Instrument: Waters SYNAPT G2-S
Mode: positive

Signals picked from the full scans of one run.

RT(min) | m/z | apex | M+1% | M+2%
12.20 | 114.092 | 3.5e2 | - | -
12.20 | 137.071 | 2.7e2 | - | -
12.20 | 191.119 | 2.3e2 | - | -
12.20 | 175.955 | 2.2e2 | - | -
12.20 | 171.119 | 2.2e2 | - | -
12.20 | 206.130 | 2.1e2 | - | -
12.28 | 782.708 | 1.4e3 | 39 | -
12.28 | 835.756 | 1.2e3 | - | -
12.28 | 441.297 | 7.0e2 | - | -
12.28 | 332.331 | 5.5e2 | - | -
12.28 | 425.134 | 4.9e2 | - | -
12.28 | 177.114 | 4.6e2 | - | -
12.28 | 745.589 | 4.5e2 | - | -
12.28 | 842.714 | 3.8e2 | - | -
12.28 | 587.503 | 3.6e2 | - | -
12.28 | 589.516 | 3.3e2 | - | -
12.28 | 179.118 | 3.0e2 | - | -
12.28 | 561.485 | 3.0e2 | - | -
12.28 | 816.704 | 2.9e2 | - | -
12.28 | 368.425 | 2.6e2 | - | -
12.28 | 208.143 | 2.5e2 | - | -
12.28 | 217.144 | 2.3e2 | - | -
12.28 | 822.748 | 2.1e2 | - | -
12.28 | 820.733 | 2.1e2 | - | -
12.28 | 537.485 | 2.1e2 | - | -
12.28 | 716.655 | 1.8e2 | - | -
12.28 | 842.694 | 1.7e2 | - | -
12.28 | 761.567 | 1.4e2 | - | -
12.34 | 171.150 | 1.7e3 | - | -
12.34 | 801.692 | 1.6e3 | - | -
12.34 | 335.125 | 1.6e3 | 15 | -
12.34 | 301.140 | 9.8e2 | - | -
12.34 | 185.115 | 6.9e2 | - | -
12.34 | 293.172 | 6.5e2 | - | -
12.34 | 125.072 | 5.7e2 | - | -
12.34 | 825.686 | 5.1e2 | 54 | -
12.34 | 366.140 | 5.0e2 | - | -
12.34 | 285.131 | 4.9e2 | - | -
12.34 | 235.129 | 4.5e2 | - | -
12.34 | 796.735 | 4.5e2 | - | -
12.34 | 274.172 | 4.1e2 | - | -
12.34 | 799.678 | 4.0e2 | - | -
12.34 | 803.648 | 3.9e2 | - | -
12.34 | 441.303 | 3.8e2 | - | -
12.34 | 277.142 | 3.8e2 | - | -
12.34 | 149.083 | 3.7e2 | - | -
12.34 | 124.076 | 3.6e2 | - | -
12.34 | 291.156 | 3.5e2 | - | -
12.34 | 180.114 | 3.3e2 | - | -
12.34 | 399.251 | 3.3e2 | - | -
12.34 | 293.209 | 3.1e2 | - | -
12.34 | 818.668 | 3.0e2 | - | -
12.34 | 373.120 | 2.9e2 | - | -
12.34 | 164.107 | 2.8e2 | - | -
12.34 | 167.118 | 2.6e2 | - | -
12.34 | 190.098 | 2.6e2 | - | -
12.34 | 120.082 | 2.5e2 | - | -
12.34 | 299.147 | 2.0e2 | - | -
12.34 | 192.113 | 1.8e2 | - | -
12.34 | 166.134 | 1.8e2 | - | -
12.40 | 257.136 | 1.5e3 | 20 | -
12.40 | 841.727 | 9.4e2 | - | -
12.40 | 187.095 | 7.6e2 | - | -
12.40 | 230.248 | 6.7e2 | - | -
12.40 | 827.705 | 5.2e2 | - | -
12.40 | 756.689 | 4.4e2 | - | -
12.40 | 136.022 | 4.3e2 | - | -
12.40 | 283.225 | 3.7e2 | - | -
12.40 | 361.243 | 3.5e2 | - | -
12.40 | 783.703 | 3.3e2 | - | -
12.40 | 563.504 | 3.2e2 | - | -
12.40 | 304.299 | 2.9e2 | - | -
12.40 | 242.848 | 2.7e2 | - | -
12.40 | 602.523 | 2.7e2 | - | -
12.40 | 167.079 | 2.7e2 | - | -
12.40 | 263.162 | 2.5e2 | - | -
12.40 | 279.156 | 2.4e2 | - | -
12.40 | 192.138 | 2.3e2 | - | -
12.40 | 181.096 | 2.3e2 | - | -
12.40 | 188.118 | 2.2e2 | - | -
12.40 | 443.337 | 2.2e2 | - | -
12.40 | 232.168 | 2.2e2 | - | -
12.40 | 836.774 | 2.1e2 | 76 | -
12.40 | 773.663 | 2.1e2 | - | -
12.40 | 843.676 | 1.9e2 | - | -
12.40 | 361.149 | 1.8e2 | - | -
12.40 | 155.118 | 1.6e2 | - | -
12.40 | 337.197 | 1.5e2 | - | -
12.47 | 279.094 | 1.5e3 | 26 | -
12.47 | 174.128 | 1.2e3 | - | -
12.47 | 772.615 | 3.9e2 | - | -
12.47 | 612.178 | 3.1e2 | - | -
12.47 | 263.125 | 2.5e2 | - | -
12.47 | 291.194 | 2.5e2 | - | -
12.47 | 214.253 | 2.4e2 | - | -
12.47 | 190.109 | 2.4e2 | - | -
12.47 | 134.072 | 2.3e2 | - | -
12.53 | 138.104 | 9.2e2 | - | -
12.53 | 110.072 | 8.9e2 | - | -
12.53 | 299.108 | 3.4e2 | - | -
